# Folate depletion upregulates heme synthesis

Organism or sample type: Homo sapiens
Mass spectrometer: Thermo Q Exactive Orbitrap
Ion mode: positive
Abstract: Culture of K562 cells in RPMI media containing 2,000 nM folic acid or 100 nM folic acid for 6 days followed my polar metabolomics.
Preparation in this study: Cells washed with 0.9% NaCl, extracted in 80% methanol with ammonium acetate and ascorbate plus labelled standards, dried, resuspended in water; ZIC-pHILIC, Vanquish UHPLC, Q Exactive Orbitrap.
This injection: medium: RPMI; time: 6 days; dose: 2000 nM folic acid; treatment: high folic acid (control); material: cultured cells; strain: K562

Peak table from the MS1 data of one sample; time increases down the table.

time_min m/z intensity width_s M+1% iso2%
5.31 188.092 3.6e5 28 - -
5.31 132.095 2.8e5 13 - -
5.31 285.108 1.1e5 19 - -
5.31 131.082 1.1e5 13 - -
5.31 214.035 1.0e5 11 - -
5.35 248.077 1.0e6 19 - -
5.35 184.072 6.4e5 26 - -
5.35 113.035 4.4e5 19 - -
5.35 173.084 3.8e5 15 - -
5.35 346.075 2.8e5 43 - -
5.35 269.077 2.3e5 56 - -
5.35 358.076 2.1e5 32 - -
5.35 108.068 1.7e5 9 - -
5.35 213.040 1.4e5 17 - -
5.35 238.083 1.3e5 26 - -
5.35 84.508 1.2e5 13 - -
5.38 144.066 1.2e6 22 - -
5.38 223.083 9.4e5 30 - -
5.38 166.050 7.4e5 54 - -
5.38 83.061 6.3e5 15 - -
5.38 250.092 5.4e5 39 - -
5.38 336.177 4.6e5 13 - -
5.38 493.167 4.3e5 19 - -
5.38 209.092 3.9e5 19 - -
5.38 213.051 3.6e5 35 - -
5.38 231.050 3.3e5 17 - -
5.38 304.151 3.2e5 15 - -
5.38 82.053 2.6e5 11 - -
5.38 132.142 2.5e5 17 - -
5.38 201.040 2.5e5 13 - -
5.38 233.040 2.4e5 13 - -
5.38 262.092 2.3e5 17 - -
5.38 390.176 2.1e5 17 - -
5.38 217.097 2.1e5 13 - -
5.38 404.083 1.8e5 37 - -
5.38 346.054 1.7e5 15 - -
5.38 155.063 1.4e5 9 - -
5.38 188.176 1.1e5 19 - -
5.42 330.080 1.1e6 26 - -
5.42 132.097 1.0e6 11 - -
5.42 306.082 7.9e5 45 - -
5.42 221.092 3.6e5 19 - -
5.42 488.140 3.6e5 17 - -
5.42 132.109 3.2e5 15 - -
5.42 132.061 3.2e5 11 - -
5.42 112.053 2.9e5 15 - -
5.42 252.108 2.6e5 24 - -
5.42 336.093 2.5e5 71 - -
5.42 192.066 2.3e5 15 - -
5.42 383.072 1.9e5 22 - -
5.42 132.110 1.5e5 11 - -
5.42 86.075 1.4e5 9 - -
5.42 203.184 1.1e5 9 - -
5.45 92.110 1.1e6 15 - -
5.45 154.050 6.4e5 24 - -
5.45 288.071 5.4e5 22 - -
5.45 134.106 5.2e5 15 - -
5.45 383.166 5.0e5 19 - -
5.45 133.099 4.6e5 15 - -
5.45 333.093 3.5e5 35 - -
5.45 243.170 3.3e5 15 - -
5.45 134.109 2.3e5 13 - -
5.45 87.094 2.1e5 11 - -
5.45 172.116 1.8e5 93 - -
5.45 467.188 1.8e5 9 - -
5.45 353.192 1.7e5 11 - -
5.45 257.113 1.6e5 41 - -
5.45 425.301 1.6e5 15 - -
5.45 215.139 1.5e5 30 - -
5.45 375.103 1.5e5 19 - -
5.45 444.150 1.4e5 9 - -
5.45 218.012 1.4e5 26 - -
5.45 165.042 1.2e5 19 - -
5.45 232.129 1.2e5 11 - -
5.45 101.035 1.2e5 11 - -
5.45 214.119 1.1e5 22 - -
5.45 113.060 1.0e5 11 - -
5.45 209.154 1.0e5 45 - -
5.49 141.066 6.1e5 19 - -
5.49 86.099 4.3e5 11 - -
5.49 276.072 4.0e5 71 - -
5.49 145.061 2.0e5 19 - -
5.49 138.116 1.8e5 13 - -
5.49 140.071 1.6e5 35 - -
5.49 210.040 1.6e5 50 - -
5.49 332.098 1.4e5 32 - -
5.49 704.578 1.3e5 26 - -
5.49 810.599 1.1e5 22 - -
5.49 210.088 1.1e5 19 - -
5.49 344.098 9.9e4 19 - -
5.53 259.103 4.6e5 15 - -
5.53 276.155 3.8e5 11 - -
5.53 230.114 3.4e5 17 - -
5.53 112.039 2.4e5 58 - -
5.53 88.039 1.9e5 32 - -
5.53 421.109 1.6e5 13 - -
5.53 214.180 1.3e5 45 - -
5.53 338.342 1.3e5 63 - -
5.53 279.059 1.3e5 15 - -
5.56 185.028 6.6e5 30 - -
5.56 138.019 2.9e5 24 - -
5.56 154.061 2.5e5 26 - -
5.56 220.113 2.5e5 35 - -
5.56 336.110 2.3e5 35 - -
5.56 86.060 2.0e5 24 - -
5.56 169.061 1.9e5 41 - -
5.56 288.108 1.8e5 22 - -
5.56 239.991 1.5e5 30 - -
5.56 225.087 1.4e5 22 - -
5.56 313.067 1.3e5 19 - -
5.56 813.684 1.1e5 15 - -
5.56 240.098 1.0e5 11 - -
5.60 225.051 3.7e5 24 - -
5.60 171.124 2.4e5 13 - -
5.60 189.051 1.5e5 13 - -
5.60 260.124 1.3e5 37 - -
5.60 252.098 1.1e5 13 - -
5.60 783.572 1.1e5 19 - -
5.60 663.454 1.1e5 15 - -
5.60 132.066 1.0e5 9 - -
5.63 202.035 1.0e6 28 11 -
5.63 236.023 7.7e5 35 - -
5.63 288.119 4.3e5 22 - -
5.63 140.034 3.4e5 58 - -
5.63 236.077 2.0e5 24 - -
5.63 137.024 1.7e5 15 - -
5.63 149.064 1.4e5 28 - -
5.63 166.014 1.3e5 19 - -
5.63 244.093 1.3e5 13 - -
5.63 221.999 1.2e5 28 - -
5.63 201.124 1.2e5 24 - -
5.63 155.107 1.2e5 65 - -
5.63 238.083 1.1e5 15 - -
5.63 250.051 1.0e5 9 - -
5.63 292.103 9.9e4 15 - -
5.67 195.123 1.4e5 63 - -
5.67 304.139 1.4e5 19 - -
5.71 300.121 1.6e6 19 10 -
5.71 190.071 1.1e6 26 8 -
5.71 168.066 3.3e5 22 - -
5.71 113.023 2.2e5 30 - -
5.71 226.083 1.2e5 26 - -
5.71 313.144 1.0e5 26 - -
5.74 130.050 1.3e6 22 - -
5.74 221.077 8.1e5 15 - -
5.74 217.118 6.6e5 48 - -
5.74 258.109 5.2e5 22 - -
5.74 145.050 4.6e5 19 - -
5.74 103.050 4.2e5 13 - -
5.74 250.140 1.8e5 17 - -
5.74 163.133 1.5e5 67 - -
5.74 364.088 1.1e5 19 - -
5.78 205.082 5.3e5 15 - -
5.78 84.045 2.2e5 22 - -
5.78 280.103 1.9e5 15 - -
5.78 314.087 1.0e5 15 - -
5.81 211.072 8.5e5 37 - -
5.81 132.106 5.9e5 15 - -
5.81 116.071 5.7e5 22 - -
5.81 132.096 5.4e5 13 - -
5.81 336.177 4.0e5 11 - -
5.81 124.040 1.9e5 65 - -
5.81 203.067 1.8e5 24 - -
5.85 155.082 1.3e6 17 - -
5.85 190.083 4.2e5 17 - -
5.85 269.088 2.0e5 19 - -
5.85 87.094 1.9e5 15 - -
5.85 390.177 1.8e5 19 - -
5.85 228.232 1.6e5 67 - -
5.85 343.075 1.6e5 22 - -
5.85 127.073 1.3e5 11 - -
5.85 276.119 1.3e5 30 - -
5.85 790.623 1.1e5 19 - -
5.85 100.039 1.1e5 9 - -
5.85 203.184 1.1e5 41 - -
5.89 224.017 1.5e6 39 8 -
5.89 92.110 1.1e6 17 - -
5.89 137.046 1.1e6 17 - -
5.89 367.086 9.8e5 13 - -
5.89 245.999 7.3e5 37 - -
5.89 132.097 7.0e5 15 - -
5.89 132.098 6.6e5 9 - -
5.89 370.234 5.3e5 19 - -
5.89 211.012 5.0e5 15 - -
5.89 219.061 4.0e5 17 - -
5.89 425.301 2.3e5 22 - -
5.89 251.000 2.1e5 106 - -
5.89 186.088 1.9e5 19 - -
5.89 89.107 1.8e5 50 - -
5.89 468.172 1.7e5 13 - -
5.89 353.192 1.7e5 17 - -
5.89 206.049 1.5e5 39 - -
5.89 745.594 1.4e5 24 - -
5.89 444.150 1.3e5 17 - -
5.89 138.116 1.2e5 13 - -
5.89 178.123 1.2e5 22 - -
5.89 810.598 1.2e5 9 - -
5.89 548.162 1.1e5 9 - -
5.89 135.102 1.1e5 39 - -
5.89 285.108 1.1e5 17 - -
